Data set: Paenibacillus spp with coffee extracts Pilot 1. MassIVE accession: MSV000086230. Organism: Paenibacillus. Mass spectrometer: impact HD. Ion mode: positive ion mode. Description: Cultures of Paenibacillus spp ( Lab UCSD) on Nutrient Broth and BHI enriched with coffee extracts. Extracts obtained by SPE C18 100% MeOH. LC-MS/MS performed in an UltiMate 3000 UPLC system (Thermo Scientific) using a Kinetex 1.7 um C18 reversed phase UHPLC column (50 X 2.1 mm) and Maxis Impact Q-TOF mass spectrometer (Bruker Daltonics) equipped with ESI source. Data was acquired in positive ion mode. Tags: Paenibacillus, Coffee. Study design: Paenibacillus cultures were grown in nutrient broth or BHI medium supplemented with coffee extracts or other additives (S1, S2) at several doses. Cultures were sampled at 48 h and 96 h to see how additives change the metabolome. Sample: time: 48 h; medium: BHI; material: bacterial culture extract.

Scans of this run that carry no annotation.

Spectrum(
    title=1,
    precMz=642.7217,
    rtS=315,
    ms2=[(642.720, 1.00), (133.057, 0.10), (157.095, 0.09), (144.048, 0.08), (177.088, 0.07), (639.367, 0.07), (613.368, 0.07), (314.156, 0.06), (428.204, 0.05), (613.705, 0.05), (166.063, 0.04), (331.150, 0.04), (89.025, 0.04), (598.693, 0.04)]
)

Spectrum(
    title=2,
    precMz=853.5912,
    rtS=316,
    ms2=[(853.591, 1.00), (851.576, 0.17), (851.505, 0.03), (851.992, 0.01), (284.109, 0.01), (643.321, 0.01), (850.488, 0.01), (644.334, 0.01), (229.137, 0.01), (133.059, 0.01), (117.058, 0.01), (397.211, 0.01)]
)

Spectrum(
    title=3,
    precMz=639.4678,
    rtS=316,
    ms2=[(157.096, 1.00), (636.403, 0.83), (613.369, 0.74), (115.043, 0.52), (635.902, 0.52), (636.906, 0.50), (99.045, 0.46), (613.704, 0.43), (89.023, 0.35), (133.055, 0.34), (144.048, 0.31), (614.032, 0.30), (158.100, 0.27), (177.089, 0.24)]
)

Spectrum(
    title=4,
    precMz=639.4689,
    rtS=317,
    ms2=[(157.096, 1.00), (636.402, 0.52), (99.046, 0.35), (635.899, 0.30), (115.043, 0.22), (117.060, 0.18), (636.902, 0.16), (133.057, 0.16), (314.155, 0.13), (177.090, 0.11), (158.102, 0.10), (89.024, 0.10), (81.032, 0.10), (226.095, 0.09)]
)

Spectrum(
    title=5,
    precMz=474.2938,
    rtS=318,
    ms2=[(474.292, 1.00), (438.282, 0.37), (438.784, 0.21), (363.164, 0.10), (439.285, 0.10), (195.066, 0.09), (307.095, 0.07), (229.138, 0.05), (251.030, 0.05), (117.024, 0.04), (217.113, 0.04), (117.059, 0.03), (110.041, 0.03), (120.049, 0.03)]
)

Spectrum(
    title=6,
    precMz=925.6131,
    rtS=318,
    ms2=[(925.612, 1.00), (853.591, 0.03), (341.173, 0.02), (131.041, 0.01), (854.601, 0.01), (301.125, 0.01), (923.609, 0.01)]
)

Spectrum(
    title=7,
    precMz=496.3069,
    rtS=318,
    ms2=[(496.306, 1.00), (467.297, 0.04), (467.806, 0.03), (129.073, 0.03), (70.029, 0.02), (240.155, 0.01), (494.225, 0.01), (264.939, 0.01), (136.046, 0.01), (211.122, 0.01), (169.112, 0.01), (429.244, 0.01), (438.270, 0.01), (183.125, 0.01)]
)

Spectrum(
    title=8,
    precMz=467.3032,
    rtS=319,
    ms2=[(467.303, 1.00), (155.056, 0.01), (301.129, 0.01), (129.073, 0.01), (110.038, 0.01), (195.065, 0.01), (120.050, 0.01)]
)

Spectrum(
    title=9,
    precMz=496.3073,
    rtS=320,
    ms2=[(496.307, 1.00), (467.303, 0.07), (129.072, 0.02), (467.805, 0.02), (136.047, 0.02), (120.049, 0.02), (222.948, 0.02), (459.286, 0.02), (110.040, 0.02), (119.054, 0.01), (175.093, 0.01), (195.067, 0.01), (177.090, 0.01), (375.126, 0.01)]
)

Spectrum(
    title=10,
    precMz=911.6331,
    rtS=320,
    ms2=[(911.633, 1.00), (909.584, 0.01)]
)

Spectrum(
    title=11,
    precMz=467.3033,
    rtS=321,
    ms2=[(467.302, 1.00), (117.059, 0.01), (229.137, 0.01), (464.797, 0.01)]
)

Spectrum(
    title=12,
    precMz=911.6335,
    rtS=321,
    ms2=[(911.633, 1.00), (909.581, 0.02)]
)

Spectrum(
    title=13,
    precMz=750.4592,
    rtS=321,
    ms2=[(750.457, 1.00), (721.107, 0.09), (706.097, 0.07), (133.057, 0.07), (706.429, 0.06), (720.772, 0.06), (721.439, 0.06), (89.024, 0.05), (177.088, 0.05), (166.065, 0.05), (706.764, 0.05), (188.079, 0.04), (144.050, 0.04), (210.094, 0.03)]
)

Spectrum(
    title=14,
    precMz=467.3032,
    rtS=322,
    ms2=[(467.303, 1.00), (466.276, 0.02), (466.780, 0.01)]
)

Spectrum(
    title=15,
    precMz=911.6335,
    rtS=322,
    ms2=[(911.634, 1.00), (909.580, 0.02)]
)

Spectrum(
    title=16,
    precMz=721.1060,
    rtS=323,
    ms2=[(721.106, 1.00), (719.493, 0.20), (677.079, 0.10), (676.747, 0.10), (691.754, 0.09), (691.425, 0.07), (692.089, 0.07), (144.049, 0.07), (677.416, 0.06), (133.056, 0.06), (166.064, 0.04), (89.024, 0.04), (718.407, 0.04), (717.463, 0.04)]
)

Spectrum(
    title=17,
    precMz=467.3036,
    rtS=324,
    ms2=[(467.302, 1.00), (464.293, 0.01), (110.038, 0.01)]
)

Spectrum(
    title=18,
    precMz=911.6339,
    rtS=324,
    ms2=[(911.633, 1.00), (909.596, 0.02)]
)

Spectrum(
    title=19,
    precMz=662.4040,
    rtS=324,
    ms2=[(662.403, 1.00), (659.435, 0.16), (660.437, 0.07), (341.172, 0.06), (632.718, 0.06), (133.057, 0.05), (177.088, 0.05), (633.050, 0.05), (244.112, 0.04), (166.063, 0.04), (633.383, 0.03), (618.039, 0.03), (144.048, 0.03), (89.024, 0.03)]
)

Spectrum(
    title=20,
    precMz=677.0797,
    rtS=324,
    ms2=[(677.078, 1.00), (647.727, 0.06), (133.057, 0.05), (647.391, 0.05), (144.049, 0.05), (633.054, 0.04), (632.718, 0.04), (166.065, 0.04), (89.024, 0.04), (177.088, 0.03), (648.065, 0.03), (633.386, 0.02), (674.389, 0.02), (618.376, 0.02)]
)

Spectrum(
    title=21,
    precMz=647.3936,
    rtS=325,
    ms2=[(647.392, 1.00), (133.057, 0.05), (618.039, 0.05), (645.375, 0.04), (618.375, 0.04), (177.088, 0.04), (428.208, 0.04), (89.024, 0.03), (166.066, 0.03), (603.362, 0.03), (144.049, 0.03), (331.155, 0.03), (645.871, 0.02), (244.109, 0.02)]
)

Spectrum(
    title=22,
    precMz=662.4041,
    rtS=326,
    ms2=[(662.403, 1.00), (659.435, 0.18), (660.438, 0.09), (341.171, 0.09), (244.110, 0.06), (632.716, 0.06), (133.057, 0.05), (633.050, 0.05), (177.087, 0.04), (166.065, 0.03), (618.040, 0.03), (660.389, 0.03), (144.048, 0.03), (188.079, 0.03)]
)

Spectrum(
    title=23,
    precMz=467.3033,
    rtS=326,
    ms2=[(467.303, 1.00), (120.054, 0.02), (267.271, 0.01), (309.278, 0.01), (245.112, 0.01), (464.304, 0.01), (147.049, 0.01), (389.248, 0.01), (229.137, 0.01), (86.061, 0.01), (197.106, 0.01), (210.200, 0.01), (355.286, 0.01), (465.246, 0.01)]
)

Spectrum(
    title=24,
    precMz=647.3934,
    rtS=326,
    ms2=[(647.392, 1.00), (133.057, 0.07), (618.042, 0.05), (177.088, 0.04), (89.024, 0.04), (645.372, 0.04), (428.208, 0.04), (618.379, 0.04), (144.049, 0.03), (244.112, 0.03), (188.080, 0.03), (331.149, 0.03), (166.065, 0.02), (645.859, 0.02)]
)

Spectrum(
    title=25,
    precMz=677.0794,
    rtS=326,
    ms2=[(677.077, 1.00), (647.393, 0.08), (647.724, 0.08), (632.713, 0.05), (133.056, 0.05), (648.064, 0.05), (633.052, 0.05), (166.064, 0.05), (177.089, 0.04), (675.415, 0.04), (144.048, 0.03), (537.483, 0.03), (674.394, 0.03), (642.904, 0.03)]
)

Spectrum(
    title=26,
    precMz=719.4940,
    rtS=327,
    ms2=[(719.494, 1.00), (716.453, 0.01), (677.445, 0.01), (717.454, 0.01), (716.962, 0.01)]
)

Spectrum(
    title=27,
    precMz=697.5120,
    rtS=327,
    ms2=[(157.096, 1.00), (694.448, 0.92), (694.952, 0.57), (693.925, 0.38), (695.450, 0.36), (115.043, 0.33), (676.743, 0.31), (695.944, 0.30), (99.047, 0.27), (677.074, 0.23), (660.382, 0.17), (428.207, 0.13), (117.059, 0.12), (664.924, 0.12)]
)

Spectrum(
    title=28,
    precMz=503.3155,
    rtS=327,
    ms2=[(503.315, 1.00), (467.302, 0.45), (467.805, 0.24), (468.305, 0.07), (430.366, 0.04), (229.133, 0.03), (501.379, 0.03), (131.040, 0.02), (117.023, 0.02), (468.806, 0.02), (466.295, 0.02), (104.957, 0.01), (389.243, 0.01), (136.049, 0.01)]
)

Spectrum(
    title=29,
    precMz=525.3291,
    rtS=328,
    ms2=[(525.328, 1.00), (496.321, 0.06), (496.826, 0.04), (229.136, 0.02), (129.072, 0.02), (133.054, 0.02), (117.022, 0.01), (523.322, 0.01), (155.057, 0.01), (371.196, 0.01), (195.067, 0.01), (120.049, 0.01), (70.025, 0.01), (467.294, 0.01)]
)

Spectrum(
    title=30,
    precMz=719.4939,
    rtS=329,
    ms2=[(719.494, 1.00), (677.445, 0.01)]
)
